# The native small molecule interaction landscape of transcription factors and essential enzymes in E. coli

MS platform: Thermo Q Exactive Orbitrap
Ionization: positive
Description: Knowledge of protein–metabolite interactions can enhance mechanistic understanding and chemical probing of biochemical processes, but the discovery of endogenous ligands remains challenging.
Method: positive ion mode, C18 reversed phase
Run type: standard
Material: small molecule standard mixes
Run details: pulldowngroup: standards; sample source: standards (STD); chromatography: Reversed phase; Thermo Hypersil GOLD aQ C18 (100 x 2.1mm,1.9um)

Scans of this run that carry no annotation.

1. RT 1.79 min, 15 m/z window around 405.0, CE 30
51.941 Th / 379; 55.055 Th / 500; 55.935 Th / 453; 62.024 Th / 291; 69.034 Th / 474; 83.050 Th / 541; 90.948 Th / 380; 91.761 Th / 414; 102.025 Th / 228; 150.951 Th / 411; 183.342 Th / 248; 204.976 Th / 240; 208.883 Th / 518; 226.893 Th / 999; 254.889 Th / 365; 281.059 Th / 273; 308.807 Th / 349; 336.799 Th / 424

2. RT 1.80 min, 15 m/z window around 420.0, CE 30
51.941 Th / 98; 55.055 Th / 69; 57.071 Th / 470; 69.034 Th / 199; 71.086 Th / 999; 73.065 Th / 91; 83.050 Th / 92; 85.102 Th / 598; 99.113 Th / 70; 127.148 Th / 199; 149.023 Th / 917; 218.472 Th / 66; 226.894 Th / 181; 282.888 Th / 75; 293.174 Th / 111; 369.335 Th / 68; 404.925 Th / 75; 414.779 Th / 97

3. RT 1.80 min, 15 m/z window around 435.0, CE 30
51.941 Th / 382; 53.865 Th / 286; 55.055 Th / 361; 55.935 Th / 335; 69.034 Th / 575; 70.484 Th / 295; 70.866 Th / 301; 73.065 Th / 999; 83.050 Th / 656; 96.138 Th / 355; 121.271 Th / 323; 137.117 Th / 297; 225.448 Th / 399; 226.893 Th / 523; 241.159 Th / 338; 354.812 Th / 420; 389.549 Th / 383; 422.599 Th / 467

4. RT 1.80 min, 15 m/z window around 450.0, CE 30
55.019 Th / 174; 56.701 Th / 192; 57.615 Th / 189; 69.034 Th / 248; 73.065 Th / 401; 83.050 Th / 259; 96.008 Th / 184; 106.844 Th / 185; 144.998 Th / 245; 149.023 Th / 999; 167.034 Th / 345; 169.708 Th / 246; 223.858 Th / 228; 226.893 Th / 435; 231.720 Th / 204; 235.578 Th / 258; 254.889 Th / 245; 354.813 Th / 281

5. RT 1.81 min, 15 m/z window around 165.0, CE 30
55.935 Th / 396; 56.966 Th / 430; 61.011 Th / 340; 72.938 Th / 412; 84.960 Th / 999; 90.948 Th / 548; 97.008 Th / 254; 102.971 Th / 276; 105.935 Th / 225; 108.959 Th / 224; 116.966 Th / 474; 123.945 Th / 408; 130.982 Th / 638; 132.959 Th / 327; 144.997 Th / 351; 157.010 Th / 637; 158.017 Th / 166; 159.014 Th / 703

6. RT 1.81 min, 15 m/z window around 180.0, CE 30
55.935 Th / 170; 61.011 Th / 354; 69.034 Th / 417; 71.930 Th / 127; 72.938 Th / 294; 75.027 Th / 197; 79.022 Th / 465; 90.948 Th / 335; 120.941 Th / 169; 125.961 Th / 182; 132.959 Th / 212; 134.956 Th / 565; 138.951 Th / 229; 150.951 Th / 999; 152.967 Th / 634; 159.014 Th / 254; 163.977 Th / 131; 168.961 Th / 507

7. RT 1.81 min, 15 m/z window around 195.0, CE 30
55.935 Th / 482; 61.011 Th / 331; 69.034 Th / 400; 70.959 Th / 376; 72.938 Th / 481; 75.027 Th / 507; 88.969 Th / 356; 89.060 Th / 457; 90.948 Th / 586; 97.008 Th / 999; 150.951 Th / 426; 151.018 Th / 502; 159.013 Th / 660; 165.034 Th / 397; 171.023 Th / 362; 177.956 Th / 331; 189.034 Th / 561; 194.117 Th / 476

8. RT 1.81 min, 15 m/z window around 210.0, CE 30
55.935 Th / 673; 61.011 Th / 444; 69.034 Th / 539; 70.959 Th / 983; 71.930 Th / 305; 72.938 Th / 740; 75.027 Th / 999; 88.969 Th / 895; 90.948 Th / 921; 102.984 Th / 545; 108.959 Th / 361; 120.995 Th / 264; 150.951 Th / 333; 157.010 Th / 418; 173.039 Th / 286; 180.961 Th / 259; 199.018 Th / 266; 200.984 Th / 371

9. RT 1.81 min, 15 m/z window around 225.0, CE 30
55.019 Th / 112; 55.935 Th / 85; 61.011 Th / 88; 69.034 Th / 218; 70.959 Th / 79; 72.938 Th / 81; 75.027 Th / 999; 83.050 Th / 128; 90.948 Th / 106; 103.022 Th / 78; 116.964 Th / 85; 120.941 Th / 190; 130.980 Th / 98; 138.951 Th / 189; 144.997 Th / 77; 162.969 Th / 127; 176.985 Th / 123; 192.962 Th / 240

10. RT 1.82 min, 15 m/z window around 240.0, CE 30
55.935 Th / 340; 69.034 Th / 291; 72.938 Th / 338; 75.027 Th / 375; 83.050 Th / 228; 84.960 Th / 284; 89.060 Th / 334; 90.948 Th / 276; 130.982 Th / 253; 144.997 Th / 529; 165.034 Th / 238; 180.984 Th / 278; 192.962 Th / 258; 193.028 Th / 288; 208.883 Th / 377; 218.995 Th / 368; 224.927 Th / 244; 226.894 Th / 999

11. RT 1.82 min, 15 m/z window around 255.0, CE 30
51.941 Th / 129; 55.935 Th / 245; 61.011 Th / 400; 69.034 Th / 182; 72.938 Th / 236; 75.027 Th / 314; 90.948 Th / 282; 134.956 Th / 506; 148.972 Th / 254; 150.951 Th / 999; 152.967 Th / 521; 168.961 Th / 563; 178.946 Th / 476; 180.944 Th / 360; 196.956 Th / 691; 198.954 Th / 580; 208.884 Th / 128; 218.868 Th / 174

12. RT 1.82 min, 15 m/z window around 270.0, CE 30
51.941 Th / 508; 55.935 Th / 488; 57.071 Th / 298; 61.011 Th / 335; 71.086 Th / 251; 75.027 Th / 280; 90.948 Th / 305; 97.008 Th / 487; 181.011 Th / 549; 195.000 Th / 531; 208.883 Th / 400; 218.868 Th / 999; 219.875 Th / 424; 226.893 Th / 672; 236.879 Th / 347; 258.989 Th / 302; 264.913 Th / 251; 269.008 Th / 280

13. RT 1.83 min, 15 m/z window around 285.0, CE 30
51.941 Th / 534; 55.935 Th / 695; 56.966 Th / 538; 61.011 Th / 611; 72.938 Th / 721; 75.027 Th / 799; 84.960 Th / 423; 89.060 Th / 511; 90.948 Th / 661; 150.951 Th / 454; 163.005 Th / 486; 195.000 Th / 672; 208.883 Th / 575; 218.868 Th / 999; 226.893 Th / 990; 259.026 Th / 826; 281.064 Th / 414; 283.262 Th / 753

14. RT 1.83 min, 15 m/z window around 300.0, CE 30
55.019 Th / 121; 55.935 Th / 135; 61.011 Th / 117; 70.958 Th / 114; 71.930 Th / 115; 75.027 Th / 999; 90.948 Th / 115; 120.941 Th / 443; 138.951 Th / 416; 192.961 Th / 713; 194.962 Th / 358; 196.958 Th / 157; 210.972 Th / 158; 226.894 Th / 164; 246.972 Th / 213; 254.888 Th / 117; 268.904 Th / 116; 294.976 Th / 212

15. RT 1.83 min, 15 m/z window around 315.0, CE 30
55.019 Th / 277; 55.935 Th / 326; 61.011 Th / 351; 72.938 Th / 391; 75.027 Th / 705; 77.042 Th / 362; 83.050 Th / 335; 90.948 Th / 249; 91.058 Th / 327; 93.037 Th / 577; 195.000 Th / 258; 208.883 Th / 699; 224.928 Th / 295; 226.894 Th / 999; 254.889 Th / 244; 256.886 Th / 576; 258.901 Th / 252; 298.946 Th / 262

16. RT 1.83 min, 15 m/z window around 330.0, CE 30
55.935 Th / 272; 61.011 Th / 326; 62.019 Th / 234; 72.938 Th / 293; 75.027 Th / 999; 77.042 Th / 240; 90.948 Th / 347; 91.058 Th / 320; 93.037 Th / 769; 98.984 Th / 337; 150.951 Th / 461; 180.943 Th / 273; 198.955 Th / 497; 208.883 Th / 394; 226.893 Th / 479; 252.965 Th / 357; 254.890 Th / 236; 329.324 Th / 333

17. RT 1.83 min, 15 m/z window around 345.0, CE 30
61.011 Th / 205; 69.070 Th / 100; 75.027 Th / 320; 77.042 Th / 571; 79.022 Th / 254; 83.086 Th / 93; 91.058 Th / 682; 93.037 Th / 999; 97.102 Th / 121; 105.073 Th / 220; 215.902 Th / 116; 219.875 Th / 111; 225.885 Th / 91; 226.893 Th / 125; 296.880 Th / 101; 329.323 Th / 903; 330.326 Th / 242; 343.339 Th / 101

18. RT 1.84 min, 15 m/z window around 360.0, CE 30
51.941 Th / 673; 55.019 Th / 633; 55.935 Th / 788; 69.034 Th / 603; 72.938 Th / 865; 73.066 Th / 529; 75.027 Th / 556; 83.050 Th / 504; 84.082 Th / 490; 208.883 Th / 546; 209.892 Th / 525; 213.887 Th / 444; 215.900 Th / 541; 219.876 Th / 999; 225.886 Th / 636; 226.893 Th / 477; 236.878 Th / 675; 268.903 Th / 482

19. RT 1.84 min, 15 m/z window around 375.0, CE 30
51.941 Th / 552; 55.019 Th / 694; 55.935 Th / 722; 61.011 Th / 459; 72.938 Th / 619; 75.027 Th / 999; 83.050 Th / 446; 89.060 Th / 386; 91.755 Th / 472; 150.952 Th / 568; 180.944 Th / 934; 198.955 Th / 615; 208.883 Th / 787; 219.877 Th / 441; 225.884 Th / 424; 226.893 Th / 877; 252.964 Th / 578; 282.881 Th / 420

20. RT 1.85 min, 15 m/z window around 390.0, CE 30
55.019 Th / 162; 57.071 Th / 87; 61.011 Th / 82; 62.019 Th / 93; 71.086 Th / 103; 75.027 Th / 165; 149.023 Th / 999; 167.034 Th / 168; 208.883 Th / 81; 226.894 Th / 199; 254.890 Th / 96; 282.903 Th / 141; 289.361 Th / 95; 300.912 Th / 213; 328.865 Th / 87; 362.814 Th / 85; 378.924 Th / 97; 382.948 Th / 85

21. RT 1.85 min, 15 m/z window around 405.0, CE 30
55.019 Th / 687; 55.055 Th / 295; 75.027 Th / 630; 83.049 Th / 278; 84.598 Th / 211; 91.754 Th / 256; 91.877 Th / 230; 102.127 Th / 220; 132.215 Th / 214; 198.898 Th / 260; 208.883 Th / 350; 226.893 Th / 999; 249.326 Th / 249; 257.243 Th / 211; 278.425 Th / 216; 280.814 Th / 262; 310.896 Th / 268; 340.656 Th / 275

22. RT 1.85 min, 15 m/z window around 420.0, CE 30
51.941 Th / 72; 55.019 Th / 129; 57.071 Th / 408; 69.034 Th / 77; 71.086 Th / 999; 75.027 Th / 125; 83.050 Th / 81; 85.102 Th / 507; 127.148 Th / 190; 132.799 Th / 63; 149.023 Th / 939; 150.027 Th / 90; 153.765 Th / 70; 226.893 Th / 142; 254.888 Th / 70; 275.162 Th / 73; 379.726 Th / 67; 386.038 Th / 65

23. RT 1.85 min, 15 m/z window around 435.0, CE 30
55.019 Th / 640; 57.071 Th / 390; 69.034 Th / 441; 75.027 Th / 999; 84.301 Th / 532; 91.762 Th / 524; 91.989 Th / 435; 101.850 Th / 424; 105.525 Th / 466; 126.115 Th / 445; 135.021 Th / 449; 158.175 Th / 491; 179.485 Th / 485; 204.996 Th / 456; 212.965 Th / 439; 308.809 Th / 578; 431.206 Th / 620

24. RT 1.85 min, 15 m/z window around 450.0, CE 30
52.552 Th / 227; 55.019 Th / 382; 57.071 Th / 386; 62.202 Th / 187; 65.128 Th / 201; 66.191 Th / 185; 71.086 Th / 199; 72.720 Th / 238; 75.027 Th / 694; 109.828 Th / 216; 143.626 Th / 227; 148.360 Th / 242; 149.024 Th / 999; 149.741 Th / 235; 167.034 Th / 302; 226.894 Th / 492; 284.767 Th / 260; 336.803 Th / 337

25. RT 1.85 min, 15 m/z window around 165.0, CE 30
55.935 Th / 376; 56.966 Th / 339; 61.011 Th / 323; 72.938 Th / 427; 84.960 Th / 999; 90.948 Th / 530; 97.008 Th / 285; 102.970 Th / 262; 104.964 Th / 170; 105.935 Th / 223; 108.958 Th / 203; 116.966 Th / 510; 123.945 Th / 413; 130.982 Th / 580; 132.959 Th / 383; 144.997 Th / 357; 157.010 Th / 647; 159.014 Th / 726

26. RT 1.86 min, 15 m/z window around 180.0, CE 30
55.935 Th / 152; 61.011 Th / 367; 69.034 Th / 151; 71.930 Th / 132; 72.938 Th / 302; 75.027 Th / 196; 79.022 Th / 470; 90.948 Th / 334; 120.941 Th / 184; 125.961 Th / 174; 132.959 Th / 166; 134.956 Th / 578; 138.951 Th / 224; 150.951 Th / 999; 152.967 Th / 626; 159.014 Th / 224; 168.962 Th / 563; 173.006 Th / 149

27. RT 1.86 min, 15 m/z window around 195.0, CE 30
55.935 Th / 467; 61.011 Th / 508; 72.938 Th / 457; 75.027 Th / 711; 89.060 Th / 592; 90.948 Th / 653; 97.008 Th / 999; 133.008 Th / 458; 134.956 Th / 382; 150.951 Th / 642; 151.018 Th / 577; 159.013 Th / 478; 162.969 Th / 396; 165.034 Th / 460; 177.956 Th / 418; 179.013 Th / 427; 185.006 Th / 482; 194.117 Th / 556

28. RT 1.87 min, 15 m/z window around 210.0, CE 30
55.019 Th / 263; 55.935 Th / 467; 61.011 Th / 491; 62.019 Th / 238; 69.034 Th / 211; 70.959 Th / 412; 71.930 Th / 193; 72.938 Th / 509; 75.027 Th / 999; 88.969 Th / 365; 90.948 Th / 646; 102.984 Th / 215; 108.958 Th / 264; 132.959 Th / 205; 150.951 Th / 347; 157.010 Th / 434; 180.962 Th / 320; 200.984 Th / 179

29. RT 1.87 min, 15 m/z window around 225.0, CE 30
55.019 Th / 116; 55.935 Th / 65; 61.011 Th / 92; 69.034 Th / 111; 72.938 Th / 77; 75.027 Th / 999; 90.948 Th / 103; 103.022 Th / 83; 116.964 Th / 87; 120.941 Th / 174; 130.981 Th / 70; 138.951 Th / 205; 144.997 Th / 90; 162.969 Th / 182; 176.984 Th / 83; 192.962 Th / 296; 224.128 Th / 95; 224.927 Th / 67

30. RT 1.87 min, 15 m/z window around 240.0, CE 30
55.935 Th / 226; 72.938 Th / 239; 75.027 Th / 178; 84.960 Th / 225; 89.060 Th / 202; 90.948 Th / 146; 144.997 Th / 207; 180.984 Th / 218; 186.928 Th / 200; 193.028 Th / 143; 202.912 Th / 165; 208.883 Th / 394; 218.869 Th / 168; 220.922 Th / 197; 224.898 Th / 151; 224.927 Th / 239; 226.894 Th / 999; 236.878 Th / 185

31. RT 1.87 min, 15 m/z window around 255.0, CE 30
51.941 Th / 238; 55.935 Th / 311; 61.011 Th / 347; 72.938 Th / 295; 75.027 Th / 167; 90.948 Th / 266; 134.956 Th / 543; 150.951 Th / 999; 152.967 Th / 612; 168.962 Th / 565; 178.946 Th / 778; 180.944 Th / 306; 196.957 Th / 970; 198.954 Th / 586; 208.883 Th / 193; 218.868 Th / 252; 220.884 Th / 148; 226.894 Th / 169

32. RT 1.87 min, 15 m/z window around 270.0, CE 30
51.941 Th / 656; 55.935 Th / 524; 57.071 Th / 430; 69.071 Th / 250; 71.086 Th / 263; 72.938 Th / 385; 83.086 Th / 258; 90.948 Th / 257; 208.883 Th / 512; 215.902 Th / 268; 218.868 Th / 999; 219.875 Th / 500; 220.885 Th / 326; 225.885 Th / 258; 226.894 Th / 691; 236.879 Th / 442; 253.882 Th / 248; 264.913 Th / 320

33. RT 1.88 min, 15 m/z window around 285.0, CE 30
51.941 Th / 510; 55.935 Th / 479; 61.011 Th / 311; 69.071 Th / 369; 72.938 Th / 380; 81.070 Th / 406; 89.060 Th / 580; 90.948 Th / 460; 95.086 Th / 347; 149.023 Th / 315; 208.883 Th / 687; 218.868 Th / 999; 220.884 Th / 324; 224.927 Th / 505; 226.893 Th / 914; 236.878 Th / 525; 254.888 Th / 337; 283.263 Th / 915

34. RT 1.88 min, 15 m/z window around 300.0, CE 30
51.941 Th / 208; 55.935 Th / 305; 72.938 Th / 255; 75.027 Th / 776; 120.941 Th / 250; 138.951 Th / 242; 180.888 Th / 212; 192.962 Th / 566; 194.962 Th / 263; 208.883 Th / 451; 218.868 Th / 426; 219.873 Th / 242; 225.886 Th / 244; 226.893 Th / 999; 236.877 Th / 520; 250.894 Th / 304; 254.889 Th / 718; 268.904 Th / 698

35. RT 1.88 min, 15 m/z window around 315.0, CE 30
55.935 Th / 266; 61.011 Th / 426; 72.938 Th / 282; 75.027 Th / 358; 77.042 Th / 503; 91.058 Th / 399; 93.037 Th / 837; 196.956 Th / 295; 202.911 Th / 270; 208.883 Th / 507; 218.868 Th / 309; 224.927 Th / 326; 226.893 Th / 999; 236.879 Th / 268; 254.889 Th / 366; 256.887 Th / 382; 258.902 Th / 258; 308.900 Th / 277

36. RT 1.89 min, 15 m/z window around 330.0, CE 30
61.011 Th / 300; 72.938 Th / 278; 75.027 Th / 436; 79.022 Th / 197; 89.060 Th / 366; 91.058 Th / 264; 93.037 Th / 999; 98.985 Th / 380; 133.086 Th / 242; 136.062 Th / 260; 150.951 Th / 373; 178.946 Th / 261; 196.957 Th / 357; 208.883 Th / 348; 226.894 Th / 510; 236.878 Th / 276; 254.888 Th / 246; 329.323 Th / 371

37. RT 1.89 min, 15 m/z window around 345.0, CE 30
51.941 Th / 105; 59.032 Th / 145; 61.011 Th / 227; 73.047 Th / 112; 75.027 Th / 291; 77.042 Th / 642; 79.022 Th / 259; 83.086 Th / 100; 91.058 Th / 667; 93.037 Th / 999; 97.102 Th / 102; 105.073 Th / 195; 119.089 Th / 96; 136.062 Th / 102; 226.894 Th / 106; 329.323 Th / 982; 330.326 Th / 310; 343.339 Th / 121

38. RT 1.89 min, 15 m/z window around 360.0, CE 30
51.941 Th / 753; 55.935 Th / 716; 62.019 Th / 353; 69.035 Th / 383; 72.938 Th / 432; 79.022 Th / 359; 91.761 Th / 693; 134.770 Th / 354; 180.888 Th / 406; 197.890 Th / 422; 201.864 Th / 405; 219.875 Th / 554; 220.884 Th / 366; 225.885 Th / 506; 226.894 Th / 999; 236.878 Th / 427; 314.004 Th / 363; 336.802 Th / 702

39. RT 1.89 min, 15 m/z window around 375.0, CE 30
51.941 Th / 600; 55.019 Th / 396; 55.935 Th / 432; 75.027 Th / 398; 89.021 Th / 276; 89.060 Th / 323; 90.948 Th / 490; 143.001 Th / 296; 146.419 Th / 274; 208.883 Th / 613; 225.886 Th / 318; 226.893 Th / 999; 231.629 Th / 317; 254.890 Th / 378; 264.876 Th / 323; 282.883 Th / 488; 298.816 Th / 298; 352.846 Th / 557

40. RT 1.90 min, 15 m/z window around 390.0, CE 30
51.941 Th / 72; 57.071 Th / 154; 70.627 Th / 69; 71.086 Th / 156; 72.081 Th / 69; 72.937 Th / 96; 74.267 Th / 79; 81.345 Th / 71; 103.895 Th / 78; 128.218 Th / 73; 149.023 Th / 999; 150.027 Th / 135; 167.034 Th / 185; 226.894 Th / 143; 335.097 Th / 70; 336.803 Th / 77; 363.828 Th / 85; 380.355 Th / 78

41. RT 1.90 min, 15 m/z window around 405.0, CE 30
51.941 Th / 489; 55.935 Th / 384; 72.273 Th / 287; 75.027 Th / 350; 77.919 Th / 278; 86.295 Th / 288; 91.755 Th / 655; 115.887 Th / 280; 115.971 Th / 305; 208.884 Th / 468; 226.893 Th / 999; 241.542 Th / 295; 254.889 Th / 554; 280.814 Th / 412; 282.882 Th / 451; 326.821 Th / 467; 336.803 Th / 886; 352.817 Th / 308

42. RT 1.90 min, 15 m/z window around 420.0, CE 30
51.941 Th / 114; 57.071 Th / 410; 71.086 Th / 954; 72.089 Th / 113; 72.938 Th / 76; 73.127 Th / 79; 78.458 Th / 78; 81.779 Th / 74; 85.102 Th / 511; 92.044 Th / 70; 103.270 Th / 78; 127.148 Th / 171; 149.023 Th / 999; 150.027 Th / 112; 208.883 Th / 77; 225.888 Th / 86; 264.871 Th / 106; 275.163 Th / 90

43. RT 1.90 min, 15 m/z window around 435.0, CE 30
60.792 Th / 544; 71.086 Th / 581; 79.022 Th / 776; 83.168 Th / 528; 98.984 Th / 873; 110.768 Th / 532; 226.894 Th / 999; 381.801 Th / 773; 395.821 Th / 720; 424.790 Th / 696

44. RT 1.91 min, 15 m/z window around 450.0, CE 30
55.935 Th / 204; 57.071 Th / 181; 69.791 Th / 180; 83.795 Th / 191; 85.102 Th / 304; 105.696 Th / 196; 123.254 Th / 186; 149.023 Th / 999; 173.682 Th / 182; 195.879 Th / 192; 198.057 Th / 199; 201.328 Th / 181; 226.894 Th / 306; 233.007 Th / 219; 280.813 Th / 258; 308.810 Th / 244; 336.801 Th / 304; 354.816 Th / 252

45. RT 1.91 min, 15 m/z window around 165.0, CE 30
55.935 Th / 383; 56.943 Th / 164; 61.011 Th / 364; 72.938 Th / 377; 84.960 Th / 999; 90.948 Th / 567; 102.971 Th / 276; 104.964 Th / 173; 105.935 Th / 223; 108.958 Th / 200; 116.966 Th / 531; 123.945 Th / 444; 130.982 Th / 635; 132.958 Th / 373; 144.997 Th / 338; 157.010 Th / 662; 158.017 Th / 157; 159.014 Th / 740

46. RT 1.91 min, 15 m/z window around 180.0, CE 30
55.935 Th / 125; 61.011 Th / 340; 72.938 Th / 267; 79.022 Th / 493; 90.948 Th / 283; 125.961 Th / 156; 132.959 Th / 180; 133.959 Th / 110; 134.956 Th / 606; 136.953 Th / 110; 138.951 Th / 109; 150.951 Th / 999; 152.966 Th / 621; 159.013 Th / 240; 163.977 Th / 111; 168.961 Th / 513; 173.006 Th / 132; 177.956 Th / 116

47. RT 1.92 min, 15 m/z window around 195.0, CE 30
55.935 Th / 594; 61.011 Th / 542; 72.938 Th / 519; 74.097 Th / 578; 84.960 Th / 474; 89.060 Th / 846; 90.948 Th / 727; 97.008 Th / 545; 134.956 Th / 569; 135.044 Th / 600; 150.951 Th / 999; 152.967 Th / 551; 157.010 Th / 564; 159.013 Th / 471; 168.961 Th / 579; 177.956 Th / 681; 185.006 Th / 671; 194.117 Th / 886

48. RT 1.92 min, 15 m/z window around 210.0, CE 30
55.935 Th / 666; 61.011 Th / 885; 62.019 Th / 396; 70.959 Th / 315; 71.930 Th / 336; 72.938 Th / 654; 75.027 Th / 613; 90.948 Th / 999; 108.958 Th / 404; 134.956 Th / 388; 150.951 Th / 745; 152.967 Th / 330; 157.010 Th / 860; 168.962 Th / 407; 178.946 Th / 290; 180.961 Th / 559; 192.963 Th / 312; 196.957 Th / 378

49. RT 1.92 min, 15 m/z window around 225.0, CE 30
55.019 Th / 129; 61.011 Th / 159; 69.034 Th / 173; 72.938 Th / 131; 75.027 Th / 999; 90.948 Th / 157; 93.070 Th / 156; 120.941 Th / 139; 130.981 Th / 109; 138.951 Th / 227; 144.997 Th / 150; 159.014 Th / 212; 162.969 Th / 190; 165.054 Th / 142; 176.984 Th / 110; 192.962 Th / 459; 224.128 Th / 356; 224.927 Th / 218

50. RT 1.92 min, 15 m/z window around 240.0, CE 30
51.941 Th / 87; 55.935 Th / 156; 72.938 Th / 171; 84.960 Th / 204; 89.060 Th / 197; 90.948 Th / 119; 180.984 Th / 144; 186.927 Th / 214; 192.963 Th / 90; 202.912 Th / 142; 208.883 Th / 344; 215.902 Th / 111; 218.869 Th / 111; 220.922 Th / 148; 224.899 Th / 124; 224.927 Th / 247; 226.894 Th / 999; 236.878 Th / 158

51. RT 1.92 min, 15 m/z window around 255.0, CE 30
51.941 Th / 219; 55.935 Th / 234; 61.011 Th / 227; 72.938 Th / 221; 90.948 Th / 250; 134.956 Th / 508; 150.951 Th / 680; 152.967 Th / 544; 168.961 Th / 409; 178.946 Th / 620; 196.956 Th / 999; 198.954 Th / 285; 208.884 Th / 187; 218.868 Th / 249; 220.885 Th / 156; 226.894 Th / 152; 236.878 Th / 149; 253.879 Th / 158

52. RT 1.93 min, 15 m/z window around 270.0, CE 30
51.941 Th / 589; 55.935 Th / 526; 57.071 Th / 290; 69.070 Th / 264; 71.086 Th / 265; 72.938 Th / 299; 90.948 Th / 224; 180.888 Th / 238; 197.891 Th / 285; 208.883 Th / 465; 215.901 Th / 227; 218.868 Th / 999; 219.876 Th / 499; 226.893 Th / 680; 236.878 Th / 474; 253.881 Th / 290; 254.887 Th / 253; 264.914 Th / 410

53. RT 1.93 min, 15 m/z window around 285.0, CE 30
51.941 Th / 515; 55.935 Th / 393; 61.011 Th / 266; 72.938 Th / 390; 89.060 Th / 489; 90.948 Th / 284; 108.081 Th / 271; 208.883 Th / 575; 215.901 Th / 318; 218.868 Th / 999; 219.874 Th / 349; 224.927 Th / 508; 226.893 Th / 976; 236.878 Th / 420; 253.880 Th / 381; 254.887 Th / 452; 276.874 Th / 277; 283.263 Th / 668

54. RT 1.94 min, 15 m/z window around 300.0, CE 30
51.941 Th / 246; 55.935 Th / 188; 61.011 Th / 181; 72.938 Th / 185; 149.023 Th / 226; 180.888 Th / 250; 197.891 Th / 245; 208.883 Th / 450; 213.886 Th / 194; 215.902 Th / 222; 218.868 Th / 522; 219.873 Th / 297; 225.886 Th / 279; 226.893 Th / 999; 236.878 Th / 487; 250.893 Th / 318; 254.889 Th / 814; 268.904 Th / 598

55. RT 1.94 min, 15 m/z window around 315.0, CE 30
51.941 Th / 356; 55.935 Th / 350; 61.011 Th / 270; 72.938 Th / 288; 77.042 Th / 660; 79.022 Th / 387; 90.948 Th / 316; 91.058 Th / 747; 93.037 Th / 999; 150.951 Th / 272; 196.957 Th / 345; 202.912 Th / 275; 208.883 Th / 294; 218.868 Th / 279; 226.893 Th / 679; 254.889 Th / 269; 258.902 Th / 297; 308.901 Th / 310

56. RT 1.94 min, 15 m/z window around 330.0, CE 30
61.011 Th / 435; 62.019 Th / 243; 75.027 Th / 378; 77.042 Th / 354; 79.022 Th / 294; 89.060 Th / 326; 91.058 Th / 372; 93.037 Th / 999; 98.984 Th / 494; 134.956 Th / 306; 150.951 Th / 310; 196.957 Th / 467; 218.869 Th / 241; 226.894 Th / 467; 282.883 Th / 229; 308.900 Th / 243; 325.293 Th / 250; 329.324 Th / 370

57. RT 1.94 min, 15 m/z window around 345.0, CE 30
55.935 Th / 86; 59.032 Th / 119; 61.011 Th / 205; 73.047 Th / 107; 75.027 Th / 270; 77.042 Th / 654; 79.021 Th / 202; 83.086 Th / 89; 91.058 Th / 662; 93.037 Th / 999; 95.016 Th / 92; 97.101 Th / 89; 105.074 Th / 247; 119.089 Th / 112; 136.062 Th / 140; 329.323 Th / 923; 330.326 Th / 240; 343.339 Th / 110

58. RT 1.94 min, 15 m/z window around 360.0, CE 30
51.941 Th / 903; 55.935 Th / 567; 71.086 Th / 440; 72.938 Th / 551; 73.066 Th / 497; 82.918 Th / 447; 85.706 Th / 426; 98.429 Th / 419; 140.340 Th / 455; 169.134 Th / 440; 196.953 Th / 543; 197.891 Th / 673; 208.883 Th / 999; 213.886 Th / 620; 226.894 Th / 838; 254.890 Th / 764; 285.818 Th / 517; 336.803 Th / 620

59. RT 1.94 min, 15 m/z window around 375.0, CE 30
50.580 Th / 290; 51.941 Th / 359; 57.070 Th / 339; 59.162 Th / 290; 75.027 Th / 336; 79.022 Th / 354; 91.058 Th / 699; 91.755 Th / 465; 147.876 Th / 337; 151.634 Th / 314; 197.323 Th / 301; 208.883 Th / 755; 209.615 Th / 298; 226.894 Th / 999; 254.889 Th / 627; 264.872 Th / 478; 282.883 Th / 541; 314.867 Th / 498

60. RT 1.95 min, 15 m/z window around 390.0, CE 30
51.941 Th / 87; 57.071 Th / 187; 69.070 Th / 75; 70.066 Th / 87; 71.086 Th / 186; 80.737 Th / 62; 81.466 Th / 66; 84.960 Th / 109; 85.300 Th / 67; 101.214 Th / 74; 149.023 Th / 999; 167.034 Th / 140; 208.884 Th / 107; 226.892 Th / 154; 233.092 Th / 89; 308.808 Th / 120; 336.805 Th / 130

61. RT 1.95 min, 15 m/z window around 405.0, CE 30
51.941 Th / 338; 62.024 Th / 294; 62.360 Th / 289; 79.022 Th / 371; 84.960 Th / 331; 119.800 Th / 316; 120.131 Th / 275; 185.514 Th / 320; 208.884 Th / 830; 224.898 Th / 299; 226.894 Th / 999; 236.879 Th / 311; 254.888 Th / 394; 308.808 Th / 496; 314.820 Th / 404; 318.791 Th / 398; 336.802 Th / 455; 394.324 Th / 378

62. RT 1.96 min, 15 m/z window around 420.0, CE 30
51.941 Th / 86; 57.071 Th / 412; 62.972 Th / 61; 71.086 Th / 899; 85.102 Th / 500; 88.113 Th / 59; 91.762 Th / 78; 93.649 Th / 56; 95.556 Th / 66; 112.842 Th / 65; 127.148 Th / 148; 149.023 Th / 999; 167.034 Th / 84; 225.540 Th / 80; 226.893 Th / 89; 271.357 Th / 65; 293.173 Th / 79; 419.968 Th / 73

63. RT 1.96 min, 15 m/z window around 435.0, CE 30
50.693 Th / 593; 51.941 Th / 999; 53.395 Th / 483; 57.935 Th / 796; 59.933 Th / 548; 60.319 Th / 548; 66.907 Th / 539; 84.961 Th / 597; 91.755 Th / 755; 330.866 Th / 680; 354.819 Th / 797

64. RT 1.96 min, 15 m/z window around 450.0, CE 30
51.941 Th / 236; 57.071 Th / 252; 66.957 Th / 206; 69.397 Th / 256; 72.044 Th / 255; 79.022 Th / 372; 85.102 Th / 260; 87.518 Th / 240; 136.111 Th / 267; 149.023 Th / 999; 167.034 Th / 246; 191.808 Th / 238; 208.882 Th / 317; 226.892 Th / 361; 318.794 Th / 323; 336.801 Th / 476; 354.812 Th / 274

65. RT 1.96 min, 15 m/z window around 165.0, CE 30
55.935 Th / 389; 61.011 Th / 413; 72.938 Th / 382; 84.960 Th / 999; 90.948 Th / 567; 102.971 Th / 296; 104.964 Th / 176; 105.935 Th / 243; 108.959 Th / 206; 116.966 Th / 529; 123.945 Th / 488; 130.982 Th / 602; 132.959 Th / 356; 144.997 Th / 356; 150.969 Th / 184; 157.010 Th / 730; 158.017 Th / 188; 159.014 Th / 805

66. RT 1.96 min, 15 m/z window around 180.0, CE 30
51.941 Th / 114; 55.935 Th / 130; 61.011 Th / 341; 72.938 Th / 235; 79.022 Th / 473; 90.948 Th / 269; 116.966 Th / 115; 119.951 Th / 112; 125.961 Th / 160; 132.959 Th / 187; 134.956 Th / 603; 136.953 Th / 119; 150.951 Th / 999; 152.967 Th / 610; 159.014 Th / 246; 163.977 Th / 117; 168.961 Th / 555; 173.006 Th / 141

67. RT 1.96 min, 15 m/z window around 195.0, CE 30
55.935 Th / 604; 58.066 Th / 482; 61.011 Th / 542; 72.938 Th / 527; 74.097 Th / 437; 84.960 Th / 502; 89.060 Th / 999; 90.948 Th / 703; 132.959 Th / 444; 134.956 Th / 543; 135.044 Th / 585; 150.951 Th / 978; 152.967 Th / 570; 157.011 Th / 504; 163.977 Th / 491; 177.956 Th / 639; 185.006 Th / 751; 194.117 Th / 986

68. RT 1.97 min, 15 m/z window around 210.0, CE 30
55.935 Th / 588; 61.011 Th / 908; 62.019 Th / 509; 72.938 Th / 592; 75.027 Th / 311; 90.948 Th / 942; 108.958 Th / 346; 134.956 Th / 336; 141.000 Th / 365; 150.951 Th / 791; 152.966 Th / 344; 157.010 Th / 999; 168.962 Th / 417; 180.961 Th / 747; 183.949 Th / 334; 192.963 Th / 323; 196.956 Th / 388; 203.017 Th / 325

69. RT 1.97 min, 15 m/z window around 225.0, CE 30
58.066 Th / 320; 61.011 Th / 348; 72.938 Th / 251; 75.027 Th / 999; 84.960 Th / 377; 90.948 Th / 315; 93.070 Th / 498; 95.050 Th / 368; 121.065 Th / 258; 130.982 Th / 287; 138.951 Th / 262; 144.997 Th / 301; 159.014 Th / 681; 165.055 Th / 403; 192.962 Th / 880; 222.112 Th / 285; 224.128 Th / 930; 224.927 Th / 652

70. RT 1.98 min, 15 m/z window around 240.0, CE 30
51.941 Th / 102; 55.935 Th / 163; 72.938 Th / 156; 84.960 Th / 167; 89.060 Th / 152; 90.948 Th / 119; 180.888 Th / 100; 180.984 Th / 182; 186.927 Th / 224; 202.911 Th / 153; 208.883 Th / 376; 215.902 Th / 101; 218.868 Th / 135; 220.922 Th / 175; 224.899 Th / 127; 224.927 Th / 246; 226.893 Th / 999; 236.878 Th / 145

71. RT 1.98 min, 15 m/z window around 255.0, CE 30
51.941 Th / 212; 55.935 Th / 241; 61.011 Th / 128; 72.938 Th / 199; 90.948 Th / 231; 134.956 Th / 336; 150.951 Th / 581; 152.966 Th / 409; 168.961 Th / 325; 178.946 Th / 659; 196.956 Th / 999; 208.883 Th / 255; 209.891 Th / 109; 218.869 Th / 262; 220.884 Th / 142; 224.927 Th / 119; 226.894 Th / 175; 253.880 Th / 153

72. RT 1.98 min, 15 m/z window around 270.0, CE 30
51.941 Th / 469; 55.935 Th / 563; 57.071 Th / 293; 69.071 Th / 248; 72.938 Th / 271; 83.086 Th / 251; 90.948 Th / 261; 197.890 Th / 246; 208.883 Th / 496; 215.901 Th / 350; 218.868 Th / 999; 219.875 Th / 459; 225.883 Th / 252; 226.893 Th / 666; 236.877 Th / 496; 253.881 Th / 292; 254.888 Th / 245; 264.912 Th / 370

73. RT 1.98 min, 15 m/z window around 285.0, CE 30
51.941 Th / 462; 55.935 Th / 529; 72.938 Th / 428; 89.060 Th / 545; 95.086 Th / 391; 149.023 Th / 258; 180.888 Th / 292; 208.883 Th / 611; 218.868 Th / 874; 219.874 Th / 466; 220.884 Th / 366; 224.927 Th / 495; 225.887 Th / 255; 226.893 Th / 999; 236.878 Th / 498; 253.880 Th / 326; 254.888 Th / 519; 283.262 Th / 866

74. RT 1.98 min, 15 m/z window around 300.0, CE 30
51.941 Th / 224; 55.935 Th / 200; 90.948 Th / 166; 180.888 Th / 197; 197.891 Th / 156; 208.883 Th / 562; 213.886 Th / 152; 215.901 Th / 154; 218.868 Th / 492; 219.872 Th / 218; 224.927 Th / 156; 225.885 Th / 214; 226.893 Th / 999; 236.877 Th / 455; 250.894 Th / 285; 254.888 Th / 791; 268.904 Th / 635; 281.911 Th / 152
